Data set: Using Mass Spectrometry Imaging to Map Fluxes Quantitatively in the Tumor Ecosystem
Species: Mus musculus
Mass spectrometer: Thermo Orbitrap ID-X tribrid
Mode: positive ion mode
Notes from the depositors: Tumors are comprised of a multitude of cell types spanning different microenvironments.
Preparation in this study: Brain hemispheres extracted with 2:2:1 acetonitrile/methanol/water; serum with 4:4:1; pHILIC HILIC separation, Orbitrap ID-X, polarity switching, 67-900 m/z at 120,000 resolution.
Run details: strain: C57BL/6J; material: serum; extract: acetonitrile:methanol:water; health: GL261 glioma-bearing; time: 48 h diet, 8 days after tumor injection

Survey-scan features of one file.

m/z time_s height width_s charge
151.061 115 5.6e4 10 -
90.055 115 5.1e4 12 -
362.217 115 2.3e4 75 -
173.117 115 2.0e4 56 -
193.122 115 1.9e4 75 -
807.573 115 1.8e4 18 -
436.254 115 1.6e4 71 -
364.197 115 1.6e4 58 -
420.332 115 1.6e4 71 -
160.097 117 3.4e4 12 -
92.016 117 2.8e4 54 -
359.139 117 2.3e4 14 -
99.080 117 1.9e4 73 -
212.164 117 1.8e4 56 -
171.102 117 1.7e4 75 -
324.092 117 1.5e4 8 -
111.092 119 1.2e5 18 -
167.081 119 1.0e4 14 -
387.180 121 1.8e4 75 -
258.170 121 1.6e4 14 -
528.301 121 1.1e4 18 -
181.086 121 8.8e3 25 -
147.044 123 1.8e4 10 -
146.983 123 1.4e4 20 -
255.195 123 1.1e4 42 -
171.076 125 1.1e5 24 -
172.133 125 1.0e5 64 -
190.180 125 8.4e4 18 -
127.073 125 6.9e4 77 -
122.082 125 3.0e4 8 -
200.164 125 2.9e4 58 -
663.454 125 2.5e4 77 -
149.060 125 1.4e4 63 -
420.259 125 1.2e4 42 -
256.227 125 1.1e4 18 -
137.046 127 6.0e4 14 -
182.085 127 3.0e4 56 -
113.035 127 2.4e4 18 -
304.212 127 2.1e4 16 -
426.233 127 1.9e4 54 -
253.180 127 1.5e4 75 -
468.389 127 1.4e4 56 -
396.223 127 1.3e4 69 -
185.117 127 1.3e4 67 -
556.442 127 1.2e4 31 -
155.070 127 8.4e3 16 -
296.258 129 1.2e4 71 -
257.149 129 1.2e4 50 -
320.207 129 1.2e4 16 -
127.123 129 1.1e4 34 -
118.123 131 4.3e4 111 -
338.342 131 2.6e4 58 -
206.025 131 2.1e4 50 -
454.265 131 2.0e4 60 -
127.075 131 1.7e4 71 -
157.086 131 1.5e4 71 -
424.363 131 1.5e4 50 -
183.993 131 1.3e4 56 -
103.131 131 1.1e4 35 -
276.196 131 1.1e4 10 -
193.159 131 1.1e4 69 -
376.233 131 1.0e4 35 -
161.096 131 9.8e3 40 -
183.102 133 5.0e4 83 -
154.061 133 3.7e4 14 -
172.116 133 2.9e4 79 -
163.075 133 2.1e4 73 -
620.437 133 1.9e4 124 -
284.295 133 1.4e4 88 -
274.165 133 1.4e4 67 -
571.431 133 1.4e4 29 -
512.416 133 1.3e4 67 -
221.117 133 1.2e4 12 -
199.152 133 1.1e4 18 -
600.468 133 1.1e4 29 -
206.118 133 1.0e4 23 -
267.159 133 9.0e3 10 -
122.093 135 6.5e4 10 -
114.055 135 5.9e4 12 -
280.154 135 2.2e4 16 -
132.066 135 2.1e4 16 -
251.160 135 2.0e4 12 -
123.093 135 1.9e4 40 -
230.139 135 1.8e4 18 -
219.138 135 1.3e4 48 -
388.342 135 9.7e3 12 -
221.153 135 8.9e3 21 -
345.087 137 5.9e4 12 -
211.133 137 3.3e4 79 -
466.265 137 1.4e4 75 -
158.081 137 1.4e4 8 -
141.113 137 1.2e4 15 -
114.091 139 1.4e5 58 -
139.075 139 4.4e4 120 -
151.061 139 4.1e4 17 -
244.154 139 3.5e4 23 -
272.295 139 1.9e4 50 -
237.185 139 1.8e4 77 -
215.128 139 1.2e4 73 -
237.148 139 1.1e4 61 -
107.073 139 1.1e4 19 -
140.034 139 1.0e4 8 -
197.154 139 9.9e3 61 -
201.102 142 1.1e5 81 -
240.102 142 7.3e4 17 -
164.092 142 5.7e4 15 -
151.096 142 4.0e4 47 -
99.055 142 1.8e4 79 -
228.123 142 1.3e4 35 -
489.361 142 1.3e4 17 -
377.229 142 1.3e4 71 -
159.117 142 1.2e4 65 -
153.110 142 1.2e4 70 -
217.107 142 1.0e4 49 -
129.066 144 3.5e4 55 -
214.253 146 1.4e5 34 1
176.164 146 2.9e4 23 -
334.159 146 1.9e4 15 -
144.979 146 1.7e4 35 -
177.127 146 1.6e4 71 -
302.171 146 1.5e4 30 -
251.070 146 1.4e4 76 -
171.121 146 1.3e4 57 -
125.090 146 1.2e4 80 -
163.133 146 1.1e4 51 -
92.033 146 9.1e3 13 -
377.146 148 5.5e4 21 1
216.232 148 5.4e4 25 -
300.175 148 4.1e4 21 -
228.159 148 1.1e4 55 -
187.126 148 1.1e4 15 -
183.138 148 9.9e3 55 -
144.138 148 8.9e3 36 -
765.593 148 8.0e3 23 -
610.184 150 1.6e4 92 -
223.152 150 1.5e4 103 -
321.167 150 1.4e4 57 -
232.147 150 1.3e4 9 -
272.160 150 1.1e4 19 -
155.070 150 8.8e3 36 -
85.028 152 5.0e4 19 -
469.938 152 2.2e4 28 -
547.915 152 1.6e4 25 -
184.133 152 1.5e4 82 -
176.107 152 1.4e4 55 -
149.071 152 1.0e4 17 -
161.132 152 9.9e3 53 -
115.095 152 9.4e3 23 -
220.170 152 8.5e3 13 -
273.121 154 9.0e4 15 -
160.133 154 8.3e4 17 -
114.128 154 4.4e4 17 -
123.117 154 2.5e4 75 -
269.101 154 2.4e4 13 -
144.985 154 2.4e4 52 -
275.127 154 1.7e4 13 -
173.081 154 1.7e4 17 -
234.168 154 1.6e4 11 -
179.118 154 1.5e4 28 -
149.132 154 1.5e4 77 -
208.133 154 1.1e4 88 -
708.511 154 1.1e4 30 -
146.984 154 9.7e3 45 -
274.124 156 3.5e4 15 -
230.248 156 3.4e4 49 -
227.201 156 3.4e4 57 -
272.117 156 3.1e4 15 -
271.114 156 3.0e4 15 -
137.059 156 2.6e4 15 -
119.035 156 1.8e4 13 -
335.130 156 1.7e4 48 -
168.102 156 1.1e4 78 -
269.247 159 2.7e4 77 -
145.979 159 1.7e4 73 -
529.905 159 1.2e4 21 -
215.139 159 1.1e4 30 -
257.113 159 1.1e4 11 -
130.966 159 1.0e4 57 -
538.539 159 1.0e4 15 -
172.153 159 1.0e4 55 -
236.128 159 1.0e4 28 -
162.091 159 9.3e3 17 -
87.092 159 8.1e3 44 -
192.102 161 1.3e5 53 1
112.051 161 9.4e4 17 -
182.154 161 1.5e4 80 -
81.053 161 1.1e4 68 -
146.118 161 1.1e4 38 -
123.093 163 2.5e4 76 -
276.159 163 1.7e4 84 -
451.927 163 1.5e4 47 -
162.009 163 1.4e4 63 -
258.108 163 1.2e4 17 -
361.366 163 1.0e4 32 -
311.294 163 9.9e3 55 -
138.094 163 9.5e3 42 -
373.950 165 1.5e4 45 -
250.941 165 1.4e4 40 -
107.073 165 1.3e4 59 -
139.087 165 1.2e4 76 -
85.065 167 9.8e3 19 -
115.063 169 1.2e5 15 -
114.069 169 1.1e5 13 1
217.015 169 1.0e5 15 -
227.125 169 9.4e4 11 -
136.048 169 7.9e4 15 -
219.013 169 4.5e4 15 -
776.512 169 2.4e4 19 1
114.071 169 1.4e4 13 -
684.203 169 1.3e4 70 -
325.154 171 2.8e4 17 -
528.270 171 1.2e4 11 -
340.234 171 1.1e4 8 -
228.123 171 9.5e3 17 -
533.388 171 9.4e3 36 -
103.131 171 9.4e3 38 -
200.237 171 8.2e3 17 -
245.267 173 1.7e4 61 -
144.979 173 1.6e4 40 -
242.114 173 1.5e4 17 -
114.070 173 1.3e4 9 -
236.916 173 1.3e4 65 -
191.179 173 1.2e4 49 -
129.076 173 1.1e4 13 -
116.107 173 7.2e3 34 -
314.092 176 9.5e4 17 1
109.040 176 4.2e4 23 -
330.060 176 1.9e4 30 -
181.053 176 1.5e4 13 -
217.118 176 8.2e3 11 -
809.580 176 8.1e3 32 -
237.911 178 5.5e4 83 -
276.181 178 2.4e4 17 -
201.066 178 2.0e4 13 -
256.118 178 1.3e4 15 -
252.939 178 1.2e4 32 -
127.123 178 9.9e3 23 -
332.207 178 8.5e3 17 -
376.233 178 8.2e3 19 -
83.060 180 1.5e5 132 -
111.055 180 1.4e5 97 -
155.045 180 7.4e4 21 -
152.082 180 6.7e4 36 -
116.071 180 6.5e4 25 -
156.077 180 5.7e4 19 -
190.107 180 4.7e4 89 -
93.045 180 4.3e4 23 -
271.092 180 4.3e4 15 -
180.077 180 2.5e4 15 -
227.128 180 1.6e4 28 -
112.087 180 8.6e3 17 -
497.343 180 8.2e3 28 -
244.263 182 1.1e5 68 -
120.081 182 7.0e4 21 -
276.109 182 2.4e4 15 -
173.128 182 2.0e4 21 -
134.071 182 1.4e4 64 -
547.916 182 1.3e4 9 -
144.986 182 1.1e4 23 -
140.107 182 1.1e4 82 -
170.056 182 1.1e4 49 -
210.134 182 1.0e4 32 -
322.186 182 8.5e3 17 -
202.106 182 7.9e3 13 -
149.071 182 7.7e3 11 -
283.175 182 7.6e3 27 -
92.033 182 7.2e3 25 -
158.118 184 1.3e5 19 1
322.847 184 3.1e4 43 -
326.844 184 1.9e4 51 -
256.263 184 1.5e4 94 -
106.048 184 9.5e3 30 -
159.113 184 8.0e3 34 -
99.092 184 7.7e3 13 -
75.010 184 7.4e3 21 -
282.279 186 4.4e4 44 -
267.059 186 1.5e4 13 -
260.164 186 1.3e4 80 -
80.024 186 1.2e4 80 -
764.590 186 8.6e3 29 -
122.094 188 7.6e4 21 -
113.035 188 6.2e4 17 -
245.077 188 2.7e4 13 -
115.041 188 1.3e4 8 -
468.390 188 8.3e3 17 -
155.154 188 7.1e3 17 -
128.143 188 6.8e3 11 -
143.118 190 1.7e4 25 -
114.038 190 1.6e4 13 -
137.054 190 9.7e3 15 -
140.056 193 1.7e5 8 -
137.043 193 1.3e5 10 -
217.105 193 1.6e4 13 -
489.362 193 9.0e3 40 -
273.167 193 7.3e3 8 -
611.184 193 7.3e3 15 -
159.065 193 5.5e3 8 -
119.035 195 1.5e5 17 1
110.035 195 1.2e5 19 1
295.066 195 7.1e4 13 1
475.325 195 1.9e4 15 -
122.076 195 1.5e4 11 -
123.102 195 1.3e4 38 -
121.072 195 1.0e4 13 -
151.116 195 7.9e3 15 -
540.447 195 7.1e3 13 -
182.190 195 6.2e3 13 -
175.002 197 3.9e4 15 -
141.059 197 3.6e4 17 -
94.040 197 3.2e4 17 -
186.222 197 2.0e4 38 -
137.036 197 1.5e4 15 -
362.121 197 1.5e4 11 -
137.056 197 9.8e3 11 -
137.034 197 9.4e3 13 -
130.065 197 8.3e3 15 -
221.149 199 1.2e5 27 -
137.049 199 1.1e5 19 1
137.050 199 6.4e4 15 -
335.006 199 4.7e4 17 -
137.051 199 3.4e4 15 -
240.109 199 2.4e4 19 -
137.040 199 1.8e4 23 -
182.104 199 1.8e4 11 -
114.057 199 1.5e4 8 -
138.030 199 1.5e4 17 -
721.507 199 1.3e4 17 1
191.082 199 9.5e3 15 -
203.139 201 4.5e4 13 -
221.092 201 2.6e4 21 -
337.004 201 2.0e4 15 -
232.102 201 1.8e4 13 -
203.081 201 1.7e4 17 -
519.096 201 1.7e4 8 -
231.099 201 1.4e4 11 -
211.069 201 1.2e4 17 -
226.082 203 1.4e5 15 1
439.353 203 1.0e5 31 1
137.043 203 9.4e4 10 -
239.994 203 4.7e4 21 -
241.992 203 2.2e4 15 -
152.057 203 1.8e4 23 -
293.295 203 9.6e3 25 -
195.097 205 1.4e5 15 -
400.084 205 5.9e4 10 -
241.155 205 5.5e4 111 -
423.188 205 4.2e4 13 -
192.087 205 2.5e4 15 -
478.062 205 1.5e4 8 -
272.295 205 1.5e4 21 -
362.217 205 1.4e4 40 -
194.093 205 1.3e4 10 -
766.597 205 1.2e4 23 -
90.055 205 9.3e3 25 -
322.107 207 1.1e5 13 -
190.107 207 9.4e4 31 -
302.125 207 8.4e4 15 1
239.139 207 7.3e4 21 -
223.088 207 6.8e4 15 -
113.060 207 5.5e4 38 -
324.846 207 4.5e4 21 -
212.113 207 3.4e4 8 -
410.238 207 2.5e4 15 -
179.107 207 2.5e4 40 -
334.186 207 2.5e4 17 -
431.173 207 2.4e4 8 -
227.128 207 2.3e4 29 -
321.110 207 2.1e4 13 -
426.233 207 2.1e4 17 -
151.070 207 2.0e4 8 -
327.062 207 1.8e4 13 -
326.844 207 1.7e4 17 -
141.066 207 1.7e4 38 -
89.042 207 1.6e4 8 -
209.154 207 1.6e4 32 -
84.044 207 1.4e4 57 -
488.270 207 1.3e4 12 -
436.254 207 1.1e4 34 -
102.055 207 1.1e4 29 -
420.198 209 6.5e4 10 -
425.222 209 4.7e4 10 -
120.076 209 4.6e4 19 -
183.102 209 4.4e4 36 -
101.060 209 4.2e4 32 -
99.044 209 3.8e4 29 -
115.075 209 3.6e4 34 -
568.250 209 3.3e4 8 -
415.212 209 3.2e4 34 -
166.073 209 3.2e4 21 -
352.197 209 2.6e4 15 -
125.060 209 2.5e4 36 -
92.016 209 2.3e4 36 -
194.154 209 2.3e4 25 -
147.076 209 2.0e4 19 -
243.170 209 2.0e4 38 -
336.202 209 1.9e4 34 -
419.202 209 1.9e4 8 -
425.215 209 1.8e4 8 -
500.270 209 1.4e4 10 -
364.197 209 1.3e4 34 -
